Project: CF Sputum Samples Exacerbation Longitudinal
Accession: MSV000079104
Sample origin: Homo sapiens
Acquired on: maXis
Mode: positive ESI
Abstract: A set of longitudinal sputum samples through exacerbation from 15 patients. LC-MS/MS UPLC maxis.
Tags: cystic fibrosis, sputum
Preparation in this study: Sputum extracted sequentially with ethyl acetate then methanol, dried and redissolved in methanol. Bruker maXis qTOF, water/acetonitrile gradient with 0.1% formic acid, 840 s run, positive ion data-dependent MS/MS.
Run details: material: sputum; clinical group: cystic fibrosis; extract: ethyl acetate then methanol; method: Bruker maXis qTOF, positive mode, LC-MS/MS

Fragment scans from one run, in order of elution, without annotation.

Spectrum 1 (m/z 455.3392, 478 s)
135.0487 20, 140.1424 21, 163.0154 23, 172.9536 22, 194.9784 21, 241.9790 19, 259.1491 28, 274.9302 20, 295.2022 26, 299.9088 19, 331.2199 20, 339.2286 24, 343.1877 20, 381.1267 20, 417.1644 20, 445.3011 20, 453.3963 20, 455.3395 100

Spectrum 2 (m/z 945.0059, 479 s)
104.1105 88, 275.1151 60, 311.2672 67, 478.3383 72, 486.7406 64, 551.5245 49, 553.2372 81, 554.2574 55, 555.8046 49, 714.7108 51, 807.2852 87, 808.5822 100, 808.6372 81, 809.6090 90, 810.6248 49, 850.5880 63, 903.3110 58, 944.9992 51

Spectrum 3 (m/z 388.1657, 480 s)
147.1187 100, 149.0245 30, 170.0035 18, 222.9342 18, 246.9176 19, 264.8994 19, 280.0622 21, 303.1850 20, 311.3831 18, 313.2074 22, 314.2130 18, 319.2033 20, 332.2171 18, 356.1819 20, 365.1482 22, 365.2761 21, 374.6544 18, 383.1575 22

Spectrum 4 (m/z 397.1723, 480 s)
133.1015 14, 147.1187 100, 156.1432 13, 161.1344 21, 163.0187 13, 184.0712 20, 189.1669 22, 194.9450 13, 249.1366 13, 262.9252 12, 295.1977 28, 296.1912 12, 311.1930 14, 321.2150 52, 339.1286 13, 339.2226 79, 365.1529 23, 374.1562 26

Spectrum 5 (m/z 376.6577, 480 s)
119.0881 25, 134.1068 26, 147.1185 100, 148.1210 31, 161.1349 25, 183.1231 36, 189.1632 56, 288.2645 27, 292.3505 36, 293.0110 26, 294.9000 70, 296.8938 34, 297.8959 32, 312.9113 61, 313.2119 28, 314.9197 32, 322.9083 30, 334.8893 28

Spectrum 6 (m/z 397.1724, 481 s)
94.8975 15, 137.0893 13, 147.1189 100, 148.1256 14, 161.1362 32, 189.1664 32, 236.2433 14, 295.2003 14, 313.2095 27, 321.2145 23, 331.2200 30, 338.1324 14, 339.2231 64, 340.2326 18, 356.1425 14, 356.7530 14, 357.2298 21, 365.1532 45

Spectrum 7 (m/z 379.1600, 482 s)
119.0837 21, 147.1186 100, 148.1250 24, 175.9555 22, 219.9726 27, 244.0489 22, 260.7406 30, 268.1810 20, 293.9657 22, 294.9002 22, 296.9041 30, 296.9281 20, 312.9148 34, 313.2155 34, 322.0184 29, 332.2227 22, 334.9853 24, 376.9229 22

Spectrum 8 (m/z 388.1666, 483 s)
147.1152 33, 149.0340 35, 184.0723 27, 189.1726 31, 229.0312 27, 268.1517 44, 277.1655 30, 304.8923 30, 313.2072 55, 314.2117 31, 320.8945 33, 337.2102 31, 345.2119 75, 360.8772 29, 363.2233 100, 365.1483 32, 365.6603 41, 365.7555 31

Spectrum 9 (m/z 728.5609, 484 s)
124.1179 22, 135.1181 25, 146.9784 25, 184.0762 48, 263.2382 39, 265.2526 26, 307.2966 41, 321.3438 27, 337.2779 100, 338.2791 41, 340.4236 25, 366.3190 39, 392.3038 30, 460.8707 25, 550.7723 25, 589.5573 36, 616.7908 22, 683.4962 38

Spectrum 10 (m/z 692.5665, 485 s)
104.1053 19, 184.0762 100, 185.0770 19, 288.9339 17, 333.2900 13, 350.8870 11, 399.8370 13, 424.8946 10, 465.1677 13, 484.3594 11, 505.3473 11, 517.8249 18, 567.6342 16, 573.7100 13, 593.9200 14, 597.7723 12, 603.0439 11, 675.4210 12

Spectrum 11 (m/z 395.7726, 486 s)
194.9423 49, 197.0905 46, 210.9695 42, 233.1123 55, 263.1983 42, 266.9472 45, 269.1760 45, 279.1537 52, 292.9123 58, 313.2088 45, 318.8834 42, 321.2230 42, 323.1730 45, 327.2249 100, 330.8819 69, 332.2263 42, 382.1998 46, 393.2245 45

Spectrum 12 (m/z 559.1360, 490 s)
146.9856 21, 164.9377 19, 209.0919 19, 252.9710 22, 254.0643 20, 288.9204 18, 289.2317 24, 300.8849 20, 301.2161 61, 302.2119 22, 311.1584 19, 331.2368 25, 339.2209 19, 341.0334 19, 360.8621 18, 405.1632 20, 472.8134 25, 559.1406 100
